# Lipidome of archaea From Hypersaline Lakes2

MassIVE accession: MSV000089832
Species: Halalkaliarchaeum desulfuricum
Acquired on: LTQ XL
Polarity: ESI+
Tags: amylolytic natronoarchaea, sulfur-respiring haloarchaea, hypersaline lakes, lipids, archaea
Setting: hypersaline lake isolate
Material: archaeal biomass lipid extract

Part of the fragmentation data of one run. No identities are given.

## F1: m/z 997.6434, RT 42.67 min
- (995.7404,4)
- (994.8833,4)
- (980.8130,9)
- (979.7411,100)
- (978.8583,44)
- (977.6788,58)
- (962.9266,4)
- (961.7302,29)
- (960.9680,6)
- (959.7942,8)
- (947.4616,3)
- (943.6876,4)
- (771.5872,2)
- (749.8932,3)
- (748.8649,3)
- (747.7713,4)
- (731.7368,4)
- (729.8866,2)
- (722.5397,2)
- (721.5042,9)
- (705.3248,4)
- (655.5110,4)
- (653.2595,6)
- (637.4062,3)
- (622.4116,11)
- (621.4089,69)
- (603.3697,10)
- (589.3815,3)
- (585.4518,2)
- (363.2012,6)
- (341.3444,2)
- (249.1147,7)

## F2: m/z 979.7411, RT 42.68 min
- (977.7876,4)
- (962.7056,5)
- (961.7473,100)
- (960.7146,31)
- (959.7451,47)
- (947.7947,24)
- (946.8890,8)
- (945.7864,15)
- (945.0800,5)
- (943.7775,17)
- (929.8599,5)
- (809.7931,3)
- (731.7551,47)
- (730.7514,17)
- (729.7079,29)
- (713.8215,5)
- (711.9025,5)
- (706.3539,9)
- (705.5737,23)
- (704.4489,9)
- (703.4615,41)
- (639.4770,15)
- (637.4233,15)
- (635.5522,4)
- (622.5585,12)
- (621.4511,52)
- (619.5512,3)
- (604.5367,3)
- (603.3863,19)
- (589.4657,7)
- (587.7100,3)
- (585.4504,5)
- (363.0889,30)
- (357.4329,9)
- (341.4144,5)
- (249.1902,11)

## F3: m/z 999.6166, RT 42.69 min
- (997.6199,4)
- (982.7641,4)
- (981.7072,94)
- (980.7299,57)
- (979.7535,100)
- (979.1399,12)
- (965.7006,2)
- (963.7193,22)
- (962.7328,16)
- (961.7103,27)
- (949.7891,2)
- (943.7195,3)
- (772.5798,2)
- (771.4516,3)
- (749.7031,2)
- (733.6808,3)
- (732.6876,3)
- (731.5656,5)
- (721.5599,4)
- (657.5116,2)
- (655.4770,4)
- (643.5380,4)
- (623.3865,4)
- (622.3832,18)
- (621.3745,60)
- (603.3941,7)
- (589.4272,2)
- (363.2397,3)
- (249.1450,4)

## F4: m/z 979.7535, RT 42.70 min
- (962.8113,36)
- (961.7945,100)
- (961.1907,7)
- (948.6660,9)
- (947.6240,30)
- (945.0266,3)
- (943.9734,18)
- (943.1409,3)
- (929.9985,2)
- (811.7121,2)
- (732.8954,13)
- (731.7722,38)
- (715.1048,3)
- (713.6755,4)
- (705.5182,12)
- (704.8094,4)
- (703.4749,4)
- (640.5550,3)
- (639.5272,13)
- (638.3580,3)
- (637.4411,17)
- (623.3461,3)
- (622.4897,7)
- (621.5583,32)
- (604.4603,3)
- (603.4158,13)
- (602.7658,3)
- (590.5294,4)
- (589.5213,9)
- (585.5064,6)
- (451.3406,2)
- (397.4028,3)
- (363.1634,17)
- (249.1880,10)

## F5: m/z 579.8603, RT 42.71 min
- (571.6804,57)
- (570.8384,100)
- (563.2720,2)
- (562.3196,3)
- (561.2265,6)
- (549.2569,4)
- (527.2229,4)
- (460.0739,4)
- (459.1077,19)
- (450.4964,2)
- (386.0735,4)
- (363.9240,4)
- (357.3726,3)
- (341.7577,2)
- (317.8412,2)
- (313.3391,2)
- (273.9086,4)
- (251.8183,3)
- (177.1278,2)

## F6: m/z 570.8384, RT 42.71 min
- (561.2736,3)
- (549.7161,2)
- (548.8284,10)
- (547.3719,5)
- (527.1339,18)
- (524.4774,2)
- (459.9415,2)
- (458.9821,100)
- (450.4764,28)
- (436.7208,7)
- (429.9179,2)
- (419.4298,4)
- (414.8283,3)
- (407.8348,6)
- (406.2412,2)
- (401.2545,2)
- (397.2192,3)
- (385.9072,16)
- (364.3960,4)
- (363.7311,16)
- (358.3081,2)
- (357.4162,11)
- (353.0720,5)
- (341.9311,31)
- (319.8280,12)
- (317.7182,4)
- (314.3906,3)
- (312.8416,3)
- (309.3190,5)
- (265.2472,13)
- (243.3014,8)
- (229.7444,16)
- (221.2590,20)
- (199.1319,8)
- (177.2009,10)
- (133.1704,9)

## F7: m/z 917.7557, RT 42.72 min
- (915.8163,2)
- (900.6311,30)
- (899.5261,100)
- (897.6765,20)
- (886.6624,3)
- (885.7395,9)
- (884.9738,3)
- (883.6293,2)
- (882.5726,6)
- (881.6177,9)
- (867.7567,4)
- (670.5482,5)
- (669.6193,8)
- (668.9583,3)
- (643.5088,4)
- (641.4112,4)
- (639.5031,2)
- (638.3447,3)
- (637.3420,6)
- (622.5071,8)
- (621.3958,27)
- (619.4225,3)
- (603.4354,6)
- (374.3135,2)
- (373.2559,6)
- (363.1660,4)
- (249.0932,15)
- (231.0682,2)

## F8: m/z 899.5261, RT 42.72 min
- (897.8199,3)
- (882.6718,36)
- (881.7143,100)
- (881.0442,16)
- (879.6325,9)
- (868.7531,12)
- (867.7656,45)
- (866.9014,6)
- (865.7114,6)
- (845.4563,2)
- (802.9412,3)
- (745.7440,4)
- (731.5712,2)
- (622.4639,6)
- (621.4096,50)
- (620.3625,4)
- (619.3671,9)
- (605.5751,4)
- (604.5440,7)
- (603.5031,50)
- (602.2628,5)
- (601.3893,5)
- (589.4746,8)
- (585.5431,26)
- (572.4878,2)
- (571.5793,3)
- (545.3979,2)
- (453.3891,4)
- (435.3977,2)
- (353.4167,2)
- (335.2665,3)
- (295.3286,4)
- (249.1114,35)
- (231.1844,6)

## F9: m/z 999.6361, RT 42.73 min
- (997.8461,3)
- (982.8221,4)
- (981.6469,78)
- (980.7134,52)
- (979.6640,100)
- (967.5547,2)
- (963.7701,16)
- (962.7208,15)
- (961.7010,20)
- (943.6985,4)
- (785.5056,2)
- (771.6832,4)
- (751.7307,2)
- (749.4653,3)
- (733.7610,4)
- (732.7036,2)
- (731.6258,4)
- (721.4885,3)
- (705.5891,2)
- (655.4411,4)
- (643.6575,3)
- (623.4961,4)
- (622.4543,17)
- (621.3985,60)
- (615.8818,2)
- (603.5074,6)
- (363.0616,3)
- (249.0167,5)

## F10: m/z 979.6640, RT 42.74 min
- (962.9167,36)
- (961.6738,100)
- (948.7523,9)
- (947.7923,39)
- (944.5525,7)
- (943.6096,17)
- (929.8851,8)
- (905.8478,2)
- (853.7563,3)
- (834.1512,3)
- (829.2964,2)
- (811.7316,5)
- (793.8734,2)
- (771.4863,4)
- (732.7993,12)
- (731.8055,55)
- (730.6638,3)
- (713.7370,6)
- (705.6437,7)
- (704.6163,7)
- (703.4877,8)
- (640.6636,2)
- (639.5007,13)
- (638.2496,7)
- (637.3354,12)
- (622.3574,6)
- (621.3942,35)
- (604.4846,2)
- (603.4500,14)
- (589.3204,4)
- (585.4976,5)
- (453.3861,2)
- (363.1092,13)
- (249.1024,10)

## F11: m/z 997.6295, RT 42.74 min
- (995.8151,5)
- (994.8167,7)
- (980.7803,8)
- (979.7350,100)
- (978.8342,49)
- (977.7441,54)
- (977.0974,10)
- (965.8064,3)
- (962.8277,3)
- (961.6948,25)
- (960.7354,4)
- (959.7584,7)
- (947.5388,3)
- (943.7678,3)
- (929.6651,2)
- (771.5502,3)
- (747.7851,4)
- (731.7236,4)
- (730.0074,2)
- (722.4096,3)
- (721.4790,8)
- (713.6778,3)
- (705.5433,3)
- (655.4813,4)
- (653.4276,5)
- (623.3485,3)
- (622.3687,15)
- (621.3817,98)
- (619.7008,3)
- (603.3248,14)
- (589.3867,3)
- (585.5936,3)
- (363.1182,6)
- (357.4054,3)
- (341.2911,3)
- (249.1050,8)

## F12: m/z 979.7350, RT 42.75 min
- (977.8696,6)
- (962.9937,6)
- (961.7688,100)
- (960.6749,34)
- (959.7061,52)
- (947.7896,27)
- (946.9263,14)
- (945.8184,11)
- (943.7776,29)
- (929.6541,11)
- (811.7255,7)
- (731.8176,35)
- (730.9411,25)
- (729.7064,50)
- (713.7888,5)
- (711.8754,6)
- (706.5193,5)
- (705.4940,20)
- (704.4363,6)
- (703.4744,42)
- (639.4752,10)
- (638.5650,6)
- (637.5240,29)
- (635.4824,8)
- (622.4852,19)
- (621.4205,52)
- (619.3571,4)
- (603.4260,17)
- (589.1907,10)
- (585.6209,8)
- (363.1271,38)
- (361.7157,5)
- (357.4139,7)
- (341.2650,9)
- (271.1979,7)
- (249.1740,16)
